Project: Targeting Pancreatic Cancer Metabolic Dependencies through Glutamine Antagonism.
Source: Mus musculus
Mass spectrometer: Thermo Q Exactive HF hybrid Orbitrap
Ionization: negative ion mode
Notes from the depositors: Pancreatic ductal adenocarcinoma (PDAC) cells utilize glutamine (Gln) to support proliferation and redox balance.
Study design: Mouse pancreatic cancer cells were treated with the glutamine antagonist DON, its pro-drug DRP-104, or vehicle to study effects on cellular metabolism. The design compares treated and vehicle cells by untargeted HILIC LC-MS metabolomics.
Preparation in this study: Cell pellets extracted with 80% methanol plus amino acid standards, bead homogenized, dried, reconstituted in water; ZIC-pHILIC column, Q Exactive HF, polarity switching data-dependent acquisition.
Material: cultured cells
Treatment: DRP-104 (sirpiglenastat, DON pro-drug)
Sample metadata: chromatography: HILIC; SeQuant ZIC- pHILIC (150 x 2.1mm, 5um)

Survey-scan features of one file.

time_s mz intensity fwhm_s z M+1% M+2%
937 175.936 6.4e4 13 - - -
937 314.869 3.0e4 12 - - -
937 318.093 2.6e4 14 - - -
938 270.924 7.6e4 16 - - -
938 288.949 4.2e4 25 - - -
938 604.067 3.1e4 14 1 20 -
938 336.877 3.0e4 14 - - -
938 228.920 2.9e4 12 - - -
939 348.901 1.0e5 13 1 15 16
939 330.890 4.6e4 13 - - -
939 96.984 4.5e4 13 - - -
941 77.993 3.5e4 12 - - -
941 77.968 2.7e4 15 - - -
942 404.042 3.1e4 20 - - -
946 80.964 1.1e5 9 - - -
946 236.902 8.3e4 40 - - -
946 226.941 4.1e4 27 - - -
946 79.956 2.7e4 8 - - -
947 133.013 8.6e4 78 - - -
947 96.951 6.1e4 31 - - -
947 339.199 4.4e4 112 1 27 -
947 235.912 4.3e4 78 - - -
947 286.067 2.7e4 14 - - -
949 254.912 1.3e5 42 - - -
949 132.867 1.0e5 42 - - -
949 96.985 5.8e4 23 - - -
949 314.879 4.1e4 43 - - -
949 304.078 3.8e4 14 - - -
950 134.864 7.2e4 20 - - -
950 95.975 2.8e4 40 - - -
950 313.889 2.6e4 81 - - -
951 184.985 1.8e5 25 - - -
951 80.964 1.0e5 27 - - -
951 325.183 6.7e4 106 - - -
951 265.147 6.1e4 99 - - -
951 311.168 5.7e4 98 - - -
951 236.910 2.7e4 56 - - -
951 175.946 2.7e4 48 - - -
954 176.935 1.5e5 40 - - -
954 194.945 9.4e4 42 - - -
